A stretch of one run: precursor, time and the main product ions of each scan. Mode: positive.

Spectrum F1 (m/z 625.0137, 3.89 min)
strong (>30%): 622.029
medium (5-30%): 540.006 623.032
weak (<5%): 393.971 475.993 477.990 558.017

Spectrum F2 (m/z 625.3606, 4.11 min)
strong (>30%): 622.029
medium (5-30%): 540.006 623.032
weak (<5%): 393.971 475.994 477.989 541.010 558.016

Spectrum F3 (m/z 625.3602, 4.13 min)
strong (>30%): 622.029
medium (5-30%): 540.006 623.032
weak (<5%): 393.971 455.985 475.993 477.989 541.009 558.016

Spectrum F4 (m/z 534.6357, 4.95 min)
strong (>30%): 447.244 465.253 483.262
medium (5-30%): 411.219 429.232 448.252 449.253 466.254 481.250 484.266 511.257 512.252

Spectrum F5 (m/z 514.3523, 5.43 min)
strong (>30%): 514.353
medium (5-30%): 447.252 465.250
weak (<5%): 431.246 449.265 466.251 467.270 484.342 496.345

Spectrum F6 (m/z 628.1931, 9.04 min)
strong (>30%): 223.063 285.009 299.061 355.070 356.071
medium (5-30%): 149.044 167.052 184.889 224.064 225.042 226.039 267.000 281.052 286.010 287.009 297.080 300.061 301.061 303.024 341.013 357.066 358.067 359.027 360.031 371.105 372.108 373.099 429.086 625.043

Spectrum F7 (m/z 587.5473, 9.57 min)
strong (>30%): 587.552
medium (5-30%): 558.013
weak (<5%): 184.889 586.041

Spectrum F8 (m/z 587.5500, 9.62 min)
strong (>30%): 587.551
medium (5-30%): 558.023

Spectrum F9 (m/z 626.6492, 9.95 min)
strong (>30%): 623.030 624.032
medium (5-30%): 190.900 476.995 477.995 541.011 559.018 622.025 625.033
weak (<5%): 289.940 291.931 332.953 413.971 456.987 457.982 475.994 478.995 540.007 541.993 543.005

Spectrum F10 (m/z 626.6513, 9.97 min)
strong (>30%): 623.032 624.034
medium (5-30%): 190.901 477.989 478.989 541.010 559.022 622.031 625.037
weak (<5%): 125.989 289.944 331.952 332.958 374.972 414.974 415.984 456.994 476.992 540.007 542.007

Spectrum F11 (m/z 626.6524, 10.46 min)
strong (>30%): 623.033 624.034
medium (5-30%): 190.903 413.976 478.992 541.012 542.011 559.011 622.016 625.037
weak (<5%): 287.946 332.951 394.970 395.966 414.979 456.989 475.994 476.996 479.983 540.011 560.020

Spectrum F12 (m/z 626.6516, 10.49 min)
strong (>30%): 623.031 624.033
medium (5-30%): 190.899 331.954 393.967 477.999 478.995 540.009 541.009 542.009 559.021
weak (<5%): 125.991 289.945 290.944 352.962 394.978 413.983 414.983 415.976 416.967 456.995 476.992 479.990 560.016 622.036 625.039

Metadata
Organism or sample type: Mus musculus
Acquired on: maXis
Study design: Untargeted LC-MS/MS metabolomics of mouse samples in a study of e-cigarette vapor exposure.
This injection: extract: methanol; method: C18 reversed-phase UHPLC, positive mode, maXis Impact
Dataset: SEED - - E-cig
